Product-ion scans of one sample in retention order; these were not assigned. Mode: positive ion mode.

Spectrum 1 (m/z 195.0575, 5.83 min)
  Peak m/z      Abund
    83.005       0.05
   108.991       0.04
   110.024       0.21
   122.999       0.13
   138.026       1.00
   139.028       0.09
   195.057       0.35

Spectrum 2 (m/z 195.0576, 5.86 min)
  Peak m/z      Abund
    83.007       0.04
   108.995       0.03
   110.025       0.20
   123.000       0.13
   138.026       1.00
   195.057       0.33

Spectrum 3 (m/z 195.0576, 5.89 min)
  Peak m/z      Abund
   110.025       0.19
   122.999       0.09
   138.026       1.00
   139.031       0.05
   195.056       0.25

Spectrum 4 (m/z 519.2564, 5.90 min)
  Peak m/z      Abund
   104.944       0.04
   122.997       0.02
   128.910       0.06
   140.030       0.01
   184.856       0.02
   186.964       0.10
   268.976       0.03
   357.136       0.02
   517.356       0.03
   519.256       1.00

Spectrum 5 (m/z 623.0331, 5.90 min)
  Peak m/z      Abund
   331.939       0.07
   393.959       0.16
   413.965       0.14
   415.965       0.11
   455.979       0.14
   475.985       0.09
   477.983       0.28
   540.003       0.71
   558.013       0.29
   623.030       1.00

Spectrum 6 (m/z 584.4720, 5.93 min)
  Peak m/z      Abund
    89.007       0.62
   133.044       1.00
   177.081       0.49
   184.855       0.13
   186.966       0.10
   239.123       0.08
   304.243       0.11
   371.216       0.67
   372.221       0.14
   501.373       0.51

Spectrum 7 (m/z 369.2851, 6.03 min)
  Peak m/z      Abund
   118.929       0.05
   120.944       0.09
   121.057       0.05
   173.047       0.05
   283.240       0.06
   310.298       0.06
   369.286       1.00

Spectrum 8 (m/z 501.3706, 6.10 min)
  Peak m/z      Abund
   104.944       0.30
   135.000       0.04
   184.856       0.21
   186.964       0.19
   254.960       0.09
   268.979       0.06
   337.092       0.14
   498.275       0.06
   501.372       1.00

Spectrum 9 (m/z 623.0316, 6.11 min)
  Peak m/z      Abund
   228.958       0.14
   393.963       0.11
   413.966       0.11
   415.965       0.13
   455.979       0.12
   475.986       0.18
   477.982       0.46
   540.002       0.93
   558.013       0.26
   623.031       1.00

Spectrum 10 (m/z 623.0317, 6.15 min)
  Peak m/z      Abund
   393.961       0.19
   413.965       0.12
   415.959       0.08
   455.980       0.11
   475.987       0.27
   477.983       0.30
   540.002       0.87
   541.010       0.10
   558.017       0.39
   623.033       1.00

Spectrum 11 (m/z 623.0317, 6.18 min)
  Peak m/z      Abund
   331.938       0.10
   413.970       0.12
   415.964       0.08
   455.981       0.16
   475.987       0.22
   477.985       0.34
   540.003       0.92
   541.009       0.08
   558.013       0.30
   623.034       1.00

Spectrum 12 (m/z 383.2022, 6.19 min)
  Peak m/z      Abund
    80.892       0.05
   104.944       0.09
   134.962       0.05
   136.038       0.04
   155.046       0.04
   182.865       0.04
   184.857       0.16
   301.194       1.00
   302.197       0.29

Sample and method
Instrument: impact HD
Preparation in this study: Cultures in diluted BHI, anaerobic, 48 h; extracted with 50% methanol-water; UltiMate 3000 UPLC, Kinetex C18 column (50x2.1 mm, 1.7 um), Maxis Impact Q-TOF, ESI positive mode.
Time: 48 h
Run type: medium control
Medium: diluted BHI
Treatment: coffee extract
Setting: anaerobic
Extract: 50% methanol-water
Data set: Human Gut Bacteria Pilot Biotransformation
